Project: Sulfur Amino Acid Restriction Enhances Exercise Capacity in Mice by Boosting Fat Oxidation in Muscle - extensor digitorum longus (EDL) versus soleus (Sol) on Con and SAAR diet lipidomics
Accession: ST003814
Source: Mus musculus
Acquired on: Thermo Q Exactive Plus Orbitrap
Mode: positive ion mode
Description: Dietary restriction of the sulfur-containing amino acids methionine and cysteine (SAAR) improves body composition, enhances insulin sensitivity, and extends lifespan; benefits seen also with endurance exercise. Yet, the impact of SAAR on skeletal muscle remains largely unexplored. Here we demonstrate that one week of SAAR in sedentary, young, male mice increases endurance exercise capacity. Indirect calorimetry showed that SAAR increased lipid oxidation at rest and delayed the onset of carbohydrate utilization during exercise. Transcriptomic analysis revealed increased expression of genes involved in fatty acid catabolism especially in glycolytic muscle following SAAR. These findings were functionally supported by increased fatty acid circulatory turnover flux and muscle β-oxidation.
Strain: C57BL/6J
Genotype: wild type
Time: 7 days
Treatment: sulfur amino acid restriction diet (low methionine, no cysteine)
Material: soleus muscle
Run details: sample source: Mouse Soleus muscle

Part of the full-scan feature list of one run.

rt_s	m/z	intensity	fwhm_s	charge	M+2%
623	610.488	1.4e6	8	1	-
623	505.415	1.0e6	14	1	-
623	538.519	8.3e5	15	1	-
623	566.550	7.8e5	15	1	-
623	838.522	7.0e5	27	1	-
623	564.534	6.1e5	17	1	-
623	291.195	4.6e5	10	-	-
624	382.310	1.3e6	8	-	-
624	480.425	6.2e5	8	-	-
624	370.331	5.2e5	13	-	-
624	522.436	5.0e5	11	-	-
624	411.310	4.8e5	15	-	-
624	495.440	4.5e5	17	-	-
624	552.498	4.4e5	21	1	-
624	411.419	4.4e5	10	-	-
624	566.514	4.2e5	25	1	-
624	479.445	3.6e5	31	-	-
626	346.273	1.4e6	10	1	-
626	428.336	8.8e5	13	-	-
626	351.229	8.3e5	10	-	-
626	676.303	7.7e5	33	1	-
626	352.320	3.8e5	11	-	-
626	980.608	3.5e5	11	1	-
627	816.640	1.2e6	10	1	-
627	715.634	4.9e5	11	1	-
627	994.588	3.8e5	8	1	-
627	403.341	3.5e5	8	-	-
629	265.252	3.5e6	10	1	-
629	283.263	2.1e6	10	-	-
629	305.245	1.7e6	7	1	-
629	363.325	1.1e6	93	1	-
629	557.339	9.3e5	8	1	-
629	317.304	4.5e5	8	-	-
629	331.263	4.1e5	21	-	-
629	339.286	3.8e5	10	-	-
630	674.287	2.2e6	8	1	-
630	261.221	4.6e5	13	-	-
630	622.576	3.6e5	28	1	-
630	300.289	3.5e5	8	-	-
631	566.462	1.1e6	10	1	-
631	840.538	3.7e5	49	1	-
633	285.221	2.6e6	11	1	-
633	408.308	2.0e6	10	1	-
633	431.384	1.6e6	10	1	-
633	771.645	9.6e5	7	1	-
633	793.627	5.9e5	7	1	-
633	459.415	5.4e5	7	-	-
633	923.197	5.3e5	8	1	-
633	266.172	4.7e5	10	-	-
633	362.313	3.9e5	89	-	-
633	362.302	3.4e5	8	-	-
634	373.309	2.6e6	82	1	-
634	485.431	2.1e6	10	1	-
634	772.614	1.3e6	10	1	-
634	709.680	1.1e6	11	1	-
634	346.295	9.7e5	8	-	-
634	473.431	9.2e5	10	-	-
634	351.250	6.2e5	10	-	-
634	306.276	4.1e5	10	-	-
636	383.242	1.8e6	10	1	-
636	365.232	1.7e6	8	1	-
636	407.279	1.7e6	8	1	-
636	820.520	1.5e6	10	1	-
636	405.224	1.2e6	10	1	-
636	540.498	1.1e6	21	1	-
636	688.499	7.2e5	11	1	-
636	523.472	6.5e5	20	1	-
636	317.283	5.3e5	70	-	-
636	424.238	5.0e5	10	-	-
636	421.403	4.4e5	11	-	-
636	693.455	4.2e5	10	-	-
636	436.399	3.5e5	10	-	-
637	779.470	8.6e5	11	1	-
637	862.558	5.7e5	31	1	-
637	259.169	5.4e5	18	-	-
637	327.229	4.4e5	21	-	-
638	396.325	9.7e5	14	-	-
638	692.298	8.9e5	21	1	-
638	341.160	8.7e5	11	-	-
638	828.754	3.8e5	8	1	-
640	574.402	7.1e5	8	1	-
640	546.371	4.9e5	8	-	-
640	397.367	4.0e5	14	-	-
640	816.755	3.8e5	10	1	-
641	560.386	1.6e6	8	1	-
641	728.587	1.3e6	11	1	-
641	522.436	1.1e6	10	1	-
641	477.466	1.1e6	11	1	-
641	352.190	7.5e5	10	-	-
641	313.216	6.3e5	10	-	-
641	787.702	4.7e5	11	1	-
641	517.459	3.8e5	11	-	-
641	608.488	3.8e5	10	-	-
641	582.509	3.5e5	158	-	-
643	324.326	4.6e5	10	-	-
644	500.431	1.4e6	13	1	-
644	701.204	1.1e6	14	1	65
644	411.383	7.4e5	14	1	-
644	367.335	5.1e5	14	-	-
644	723.185	4.0e5	13	-	-
